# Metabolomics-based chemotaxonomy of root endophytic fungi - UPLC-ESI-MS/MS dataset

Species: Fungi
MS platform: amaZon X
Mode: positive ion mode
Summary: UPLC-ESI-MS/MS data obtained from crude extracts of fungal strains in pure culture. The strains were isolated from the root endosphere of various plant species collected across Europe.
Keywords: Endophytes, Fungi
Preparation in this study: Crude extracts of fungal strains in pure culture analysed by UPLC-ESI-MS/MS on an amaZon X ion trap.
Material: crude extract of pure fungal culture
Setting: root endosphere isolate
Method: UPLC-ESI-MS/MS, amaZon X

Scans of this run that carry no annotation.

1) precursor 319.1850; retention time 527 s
{"mzs": [300.275, 282.254, 301.273, 291.112, 201.088, 283.265, 265.239, 205.046, 252.309, 188.075, 270.296, 132.101, 292.075, 206.169, 264.263, 284.254],
 "intensities": [1000, 498, 185, 176, 151, 101, 85, 64, 32, 31, 27, 26, 22, 21, 21, 21]}

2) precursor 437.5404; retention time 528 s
{"mzs": [303.076, 417.992, 419.123, 421.249, 304.009, 311.153, 420.198, 231.063, 318.121, 418.168, 401.224, 376.227, 229.185, 409.211, 265.071, 171.149, 259.066, 315.130],
 "intensities": [1000, 458, 425, 260, 172, 156, 132, 130, 110, 95, 88, 86, 61, 60, 59, 58, 55, 55]}

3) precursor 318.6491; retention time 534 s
{"mzs": [300.264, 291.123, 201.088, 282.277, 132.144, 205.077, 301.254, 188.059, 283.320, 202.118, 234.088, 292.145, 288.049, 265.320, 206.039, 278.086, 105.082, 270.280],
 "intensities": [1000, 976, 739, 484, 262, 230, 145, 141, 139, 128, 119, 114, 63, 57, 54, 52, 49, 47]}

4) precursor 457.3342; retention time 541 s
{"mzs": [439.272, 437.288, 438.351, 440.307, 421.308, 331.177, 441.294, 396.283, 395.255, 422.260, 253.102, 357.273, 299.141, 313.088, 397.378, 393.271, 330.163, 329.117],
 "intensities": [1000, 569, 483, 432, 210, 137, 122, 90, 61, 60, 54, 45, 45, 41, 39, 37, 36, 36]}

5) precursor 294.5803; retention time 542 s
{"mzs": [276.298, 277.168, 264.297, 275.101, 259.135, 133.108, 233.197, 174.960, 126.011, 262.209, 135.053, 247.116, 263.090, 119.143, 148.053, 121.143, 181.065, 105.081],
 "intensities": [1000, 426, 332, 261, 172, 163, 112, 97, 90, 88, 85, 85, 76, 76, 73, 70, 68, 64]}

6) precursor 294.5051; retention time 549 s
{"mzs": [275.108, 257.091, 177.007, 277.202, 275.979, 252.272, 193.135, 133.127, 157.060, 265.002, 248.241, 216.022, 246.998, 221.022, 236.084, 267.897, 149.959, 202.053],
 "intensities": [1000, 447, 379, 298, 185, 156, 153, 148, 134, 129, 111, 107, 92, 91, 89, 89, 88, 78]}

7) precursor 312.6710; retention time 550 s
{"mzs": [294.266, 123.151, 285.163, 295.174, 253.174, 229.198, 296.128, 296.339, 257.062, 243.123, 257.220, 276.252, 293.160, 259.228, 161.079, 205.116, 268.033, 248.241],
 "intensities": [1000, 939, 509, 414, 375, 324, 249, 238, 224, 192, 169, 169, 158, 143, 142, 135, 123, 118]}

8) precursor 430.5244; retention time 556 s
{"mzs": [174.092, 412.359, 156.082, 300.288, 282.333, 413.246, 175.061, 411.149, 394.338, 301.195, 415.235, 283.286, 157.142, 302.224, 364.358, 414.218, 269.110, 367.127],
 "intensities": [1000, 313, 290, 282, 125, 74, 62, 56, 56, 52, 33, 30, 26, 25, 23, 22, 22, 21]}

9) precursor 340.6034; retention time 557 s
{"mzs": [155.149, 186.231, 156.183, 321.206, 295.266, 323.113, 311.178, 317.897, 200.184, 159.062, 243.210, 322.186, 177.027],
 "intensities": [1000, 421, 164, 70, 39, 38, 37, 30, 28, 26, 23, 23, 23]}

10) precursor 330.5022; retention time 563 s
{"mzs": [312.258, 294.358, 313.295, 270.222, 311.286, 319.960, 214.980, 302.939, 235.053, 283.279, 284.235, 163.147, 256.298, 118.084, 301.283, 269.960, 161.022],
 "intensities": [1000, 323, 199, 67, 57, 57, 38, 30, 29, 28, 28, 27, 27, 26, 23, 22, 22]}

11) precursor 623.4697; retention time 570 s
{"mzs": [423.145, 569.199, 551.169, 477.213, 495.186, 369.131, 552.111, 424.191, 606.067, 496.098, 568.522, 478.270, 570.133, 442.251, 607.222, 604.243, 605.163, 563.281],
 "intensities": [1000, 798, 786, 505, 398, 392, 305, 261, 144, 124, 107, 107, 94, 84, 82, 67, 67, 63]}

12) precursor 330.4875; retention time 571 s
{"mzs": [313.181, 298.084, 312.095, 267.186, 283.079, 314.094, 261.145, 286.128, 231.107, 161.131, 159.034, 211.179, 227.973, 299.021, 211.953, 151.089, 273.143, 219.940],
 "intensities": [1000, 260, 168, 166, 144, 142, 119, 114, 108, 87, 85, 79, 78, 78, 74, 72, 72, 71]}
